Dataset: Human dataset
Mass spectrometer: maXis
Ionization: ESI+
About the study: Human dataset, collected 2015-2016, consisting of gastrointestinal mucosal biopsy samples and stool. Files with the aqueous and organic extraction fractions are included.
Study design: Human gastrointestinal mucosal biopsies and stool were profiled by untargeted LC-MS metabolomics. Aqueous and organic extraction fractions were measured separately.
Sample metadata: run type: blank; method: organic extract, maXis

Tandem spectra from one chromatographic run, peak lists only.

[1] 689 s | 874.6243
<mz>689.621 690.623 184.069 687.600 352.271 265.243 353.275 691.632 425.386 339.278 109.098 419.245 689.473 334.265 95.084 322.020 163.142 538.702 135.113 438.373 281.312 353.164 149.137 165.157 217.849 561.164 505.345 260.906</mz>
<intensity>100 29 18 9 8 7 7 6 6 5 4 4 4 3 3 3 3 3 3 3 3 3 3 3 3 3 3 3</intensity>

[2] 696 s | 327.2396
<mz>327.238 192.878 243.893 230.872 171.982 233.909 215.894 220.883 265.262 217.898 219.890 248.218 113.064 231.888 137.146 259.918 285.237 124.090 93.073 97.067 187.235 205.868 205.893 228.904 232.855 261.907 202.872 194.873</mz>
<intensity>100 24 23 20 18 17 17 17 15 15 15 14 14 14 14 14 14 14 13 13 13 13 13 13 13 13 12 12</intensity>

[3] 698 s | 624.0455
<mz>622.045 540.018 558.029 478.001 455.995 624.048 415.982 393.981 413.986 476.003 287.956 541.021 331.961 289.948 269.942 311.954 292.930 494.008 351.969 391.983 540.087 333.956 353.967 349.974 246.928 559.024 125.995 372.959</mz>
<intensity>100 18 7 6 5 4 4 4 3 3 3 3 2 2 2 2 1 1 1 1 1 1 1 1 1 1 1 1</intensity>

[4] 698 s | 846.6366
<mz>184.079 662.629 661.628 663.632 659.613 247.247 185.081 163.153 265.256 158.968 352.300 398.382 703.679 662.756 97.107 165.193 631.587 351.262 136.125 155.013 90.920 339.300 353.292 266.291 282.275 121.105 606.567 107.091</mz>
<intensity>100 83 48 18 18 15 12 12 11 11 10 10 9 9 8 8 8 7 7 7 7 7 7 7 7 7 7 6</intensity>

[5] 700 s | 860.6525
<mz>675.639 676.643 184.079 673.632 95.091 352.298 668.094 353.283 142.034 177.098 255.906 677.654 229.983 284.321 561.814 264.266 439.334 674.960 140.072 660.961 245.234 351.157 675.776 179.189 342.318 378.009 605.561 122.895</mz>
<intensity>100 42 33 12 10 10 10 9 8 8 8 8 8 7 7 7 7 7 7 7 7 7 7 6 6 6 6 6</intensity>

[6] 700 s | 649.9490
<mz>264.273 162.079 632.636 614.640 282.282 252.275 310.165 616.653 509.068 144.070 278.310 257.093 369.447 647.205 422.790 96.047 163.084 238.268 241.077 108.049 265.281 140.069 287.245 357.146 467.203 93.085 126.062 542.927</mz>
<intensity>100 41 21 19 18 15 15 14 11 11 11 11 10 10 10 9 9 9 9 9 9 9 9 8 8 8 8 8</intensity>

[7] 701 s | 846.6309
<mz>661.621 184.078 662.626 659.606 663.624 137.139 185.083 397.374 265.258 352.286 339.295 342.132 135.122 109.105 151.151 703.659 410.402 179.079 694.896 285.817 123.119 324.332 461.772 781.008 562.358 570.509 661.742 301.139</mz>
<intensity>100 77 35 19 18 16 14 14 10 10 10 9 9 8 8 8 8 8 8 8 7 7 7 7 7 7 7 7</intensity>

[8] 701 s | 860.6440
<mz>675.638 676.640 184.077 717.680 676.776 677.644 339.294 352.293 247.241 288.904 120.970 424.386 647.404 209.238 267.272 189.940 153.159 403.085 335.328 339.003 476.162 109.102 168.068 315.960 425.379 111.120 386.166 795.008</mz>
<intensity>100 74 56 31 26 24 22 19 16 16 15 15 15 15 14 14 13 13 13 13 13 12 12 12 12 12 12 12</intensity>

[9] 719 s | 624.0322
<mz>622.029 540.006 558.014 477.992 475.992 413.978 393.973 624.032 415.973 455.987 331.954 541.010 351.962 289.946 333.951 352.943 186.968 291.940 168.002 457.978 458.990 267.943 395.964 478.997 411.984 329.961 229.936 287.948</mz>
<intensity>100 15 6 6 5 4 4 3 3 3 3 2 2 2 1 1 1 1 1 1 1 1 1 1 1 1 1 1</intensity>

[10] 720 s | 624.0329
<mz>622.029 540.006 477.990 455.988 558.016 393.971 475.993 624.034 415.971 331.954 541.008 289.943 413.975 311.949 352.947 351.964 478.994 245.935 287.951 559.015 229.925 269.938 288.932 267.943 186.963 329.959</mz>
<intensity>100 12 7 5 5 5 4 3 3 3 3 2 2 2 1 1 1 1 1 1 1 1 1 1 1 1</intensity>

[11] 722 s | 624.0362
<mz>622.031 540.007 477.991 558.021 624.034 455.990 393.973 475.994 413.977 415.973 351.961 457.981 287.950 289.943 329.957 541.008 395.964 269.937 331.952 267.939 411.984 243.944 373.963 456.986 290.011 333.954 354.942 191.960</mz>
<intensity>100 16 7 5 4 3 3 3 3 2 2 2 2 2 2 1 1 1 1 1 1 1 1 1 1 1 1 1</intensity>

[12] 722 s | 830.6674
<mz>184.074 690.645 689.642 687.618 339.287 647.596 105.070 518.925 155.013 277.216 331.343 151.115 263.287 181.011 261.902 517.902 747.085 829.031 121.100 184.045 185.081 390.263 475.048 551.497 404.120 689.560 123.116 287.244</mz>
<intensity>100 63 61 25 23 18 15 15 14 14 14 14 13 13 13 13 13 13 12 12 12 12 12 11 11 11 11 11</intensity>
